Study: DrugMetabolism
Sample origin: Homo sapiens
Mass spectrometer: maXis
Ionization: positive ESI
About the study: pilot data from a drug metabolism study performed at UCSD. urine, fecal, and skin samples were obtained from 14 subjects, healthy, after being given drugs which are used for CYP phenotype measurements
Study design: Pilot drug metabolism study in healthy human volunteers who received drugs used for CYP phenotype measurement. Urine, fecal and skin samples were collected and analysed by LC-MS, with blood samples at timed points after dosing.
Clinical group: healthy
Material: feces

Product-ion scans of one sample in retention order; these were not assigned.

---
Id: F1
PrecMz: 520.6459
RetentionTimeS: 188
x: [518.6270, 517.9547, 459.1831, 436.0744, 435.5352, 378.6974, 365.0412, 343.1664, 337.1102, 332.1068, 321.0753, 294.1247, 255.1733, 250.8057, 221.1384, 199.1297, 188.0986, 177.1104, 166.0913, 155.0957, 155.0609, 146.0913, 133.0824, 124.0752, 117.0893, 112.0670, 89.0549, 80.0477]
I: [10, 9, 10, 11, 8, 10, 8, 10, 12, 8, 8, 8, 10, 17, 31, 13, 8, 46, 11, 22, 9, 21, 100, 15, 18, 9, 26, 13]

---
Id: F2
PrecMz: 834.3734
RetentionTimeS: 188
x: [834.3796, 832.4565, 820.6700, 804.4326, 777.6453, 773.0682, 756.9426, 678.2580, 661.6927, 660.6580, 657.3082, 651.3669, 533.2103, 531.1973, 530.1860, 406.2550, 372.2402, 352.2132, 306.1928, 305.1850, 261.1004, 203.1059, 180.0995, 177.0799, 175.1109, 167.1102, 119.0794, 83.0431]
I: [45, 16, 14, 12, 24, 18, 13, 11, 11, 14, 16, 12, 11, 13, 55, 12, 12, 16, 16, 43, 11, 14, 100, 11, 16, 12, 16, 11]

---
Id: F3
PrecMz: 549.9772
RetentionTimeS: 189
x: [547.2841, 415.2694, 339.1102, 338.1089, 337.1027, 309.1937, 301.1982, 265.1677, 254.1418, 243.1490, 233.0785, 221.1247, 218.0923, 199.1209, 190.1208, 188.0996, 177.1107, 166.0908, 155.0981, 146.0899, 144.0715, 134.0828, 133.0812, 124.0777, 117.0900, 102.0630, 89.0553, 87.0401]
I: [5, 4, 8, 27, 100, 5, 6, 5, 5, 5, 8, 7, 5, 7, 5, 15, 55, 9, 21, 11, 5, 5, 51, 20, 8, 12, 27, 8]

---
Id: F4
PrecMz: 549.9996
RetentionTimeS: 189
x: [547.3362, 547.3122, 547.2731, 540.9313, 538.7128, 516.1776, 508.1838, 444.1466, 430.3056, 338.1372, 338.1045, 337.1040, 313.1786, 305.1857, 265.1627, 250.7993, 233.0817, 199.1226, 190.1193, 178.1093, 177.1127, 169.1076, 155.0981, 147.1020, 133.0835, 124.0752, 102.0619, 89.0585]
I: [6, 5, 3, 3, 4, 4, 4, 3, 3, 4, 21, 100, 4, 4, 5, 3, 8, 3, 6, 4, 20, 3, 6, 3, 18, 12, 8, 4]

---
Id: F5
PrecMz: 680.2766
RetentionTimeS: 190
x: [680.2789, 678.3335, 555.1893, 555.1128, 550.2981, 519.8323, 447.1833, 405.2130, 404.2136, 365.1321, 337.1061, 334.2214, 333.2153, 332.2052, 331.2038, 329.1973, 323.1146, 322.1100, 301.1763, 280.1432, 278.1203, 244.1400, 208.1319, 207.1238, 206.1167, 193.1159, 175.0260, 166.0856]
I: [10, 11, 13, 7, 7, 7, 8, 8, 7, 29, 31, 10, 72, 25, 100, 8, 8, 23, 7, 6, 27, 9, 75, 6, 23, 6, 7, 7]

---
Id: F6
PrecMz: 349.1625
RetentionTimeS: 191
x: [349.1602, 347.1101, 346.2340, 342.1506, 323.7304, 321.0916, 316.1768, 312.2250, 310.1084, 302.9771, 301.1751, 286.0640, 285.0729, 282.0689, 277.1111, 269.1824, 267.0900, 247.1332, 243.1180, 233.1101, 225.1093, 200.0882, 199.1210, 192.0273, 186.1001, 149.0568, 144.0047, 126.0902]
I: [100, 4, 2, 2, 3, 2, 1, 2, 2, 2, 1, 2, 2, 2, 2, 2, 2, 2, 3, 2, 2, 1, 2, 2, 2, 1, 2, 2]

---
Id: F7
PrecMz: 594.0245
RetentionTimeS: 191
x: [592.3129, 592.2198, 537.2741, 470.2621, 468.2470, 425.2745, 424.2560, 337.1033, 309.1775, 303.0912, 300.1815, 299.1768, 298.1694, 282.1132, 282.0850, 279.8416, 279.8166, 243.1522, 221.1339, 217.0867, 199.1258, 180.0999, 177.1091, 175.0915, 133.0828, 89.0554, 87.0403, 80.0549]
I: [47, 33, 26, 48, 32, 30, 42, 35, 31, 37, 53, 46, 24, 26, 40, 24, 28, 29, 29, 24, 30, 36, 50, 28, 77, 100, 42, 25]

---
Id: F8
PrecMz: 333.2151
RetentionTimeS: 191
x: [333.2191, 331.2320, 323.6784, 314.2096, 294.1449, 294.0021, 274.0414, 273.1650, 271.0969, 262.1866, 260.1498, 251.1016, 250.9893, 237.0204, 232.1113, 209.1373, 208.9248, 208.1330, 208.0655, 188.1086, 185.1245, 180.1037, 149.0576, 148.1088, 144.1447, 126.0869, 109.0945, 105.0324]
I: [8, 12, 9, 8, 6, 8, 5, 5, 9, 9, 5, 7, 5, 6, 9, 12, 10, 100, 6, 7, 5, 8, 79, 20, 8, 10, 8, 7]

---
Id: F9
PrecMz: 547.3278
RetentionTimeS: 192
x: [547.3282, 545.3141, 545.2119, 481.7260, 442.1910, 428.1052, 424.2611, 423.2516, 422.2495, 397.2610, 387.7355, 353.1702, 338.1063, 337.1058, 311.0858, 299.1717, 298.1660, 297.1706, 273.1495, 272.1412, 271.1421, 267.0508, 236.1464, 233.0769, 225.1327, 197.1039, 149.0653, 124.0776]
I: [100, 20, 5, 3, 3, 3, 6, 9, 22, 4, 4, 3, 17, 95, 4, 7, 16, 5, 3, 6, 6, 3, 5, 3, 3, 3, 5, 4]

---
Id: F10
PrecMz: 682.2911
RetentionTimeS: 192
x: [680.2718, 662.1982, 645.1702, 622.0267, 530.0286, 455.1883, 449.2131, 447.1614, 433.5136, 405.2187, 371.2318, 366.1294, 365.1365, 338.1077, 337.1046, 334.2192, 333.2170, 332.2006, 331.2045, 294.1868, 293.1880, 280.1341, 278.0604, 246.1492, 209.1334, 208.1322, 206.1138, 126.0867]
I: [4, 3, 3, 5, 3, 3, 11, 4, 4, 18, 4, 6, 20, 4, 13, 32, 100, 5, 15, 4, 12, 5, 4, 4, 21, 66, 6, 6]

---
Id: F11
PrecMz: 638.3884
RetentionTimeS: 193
x: [636.2723, 631.3589, 601.2035, 571.1920, 550.8010, 421.2278, 417.2363, 360.8802, 350.9541, 344.1705, 337.1084, 333.1357, 329.1833, 305.0931, 298.1645, 293.1873, 291.1716, 282.0887, 221.1342, 212.1448, 180.1002, 177.1115, 170.0692, 156.0923, 155.1005, 133.0842, 102.0634, 89.0566]
I: [14, 10, 12, 8, 8, 13, 9, 8, 8, 10, 11, 12, 100, 11, 8, 12, 9, 9, 25, 11, 20, 11, 11, 10, 10, 14, 18, 14]

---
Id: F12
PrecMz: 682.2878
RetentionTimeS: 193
x: [680.7100, 659.5405, 628.5619, 549.1683, 447.2069, 426.9095, 405.2182, 403.2076, 377.2013, 371.2318, 371.1040, 365.1356, 338.1073, 337.1018, 334.2188, 333.2124, 333.1680, 332.2004, 331.2050, 307.1887, 296.0757, 293.1976, 263.1369, 210.1140, 208.1323, 207.1213, 206.1139, 167.0800]
I: [12, 8, 9, 8, 8, 9, 11, 8, 8, 15, 8, 49, 19, 18, 48, 100, 14, 9, 64, 9, 9, 11, 8, 10, 81, 10, 18, 10]
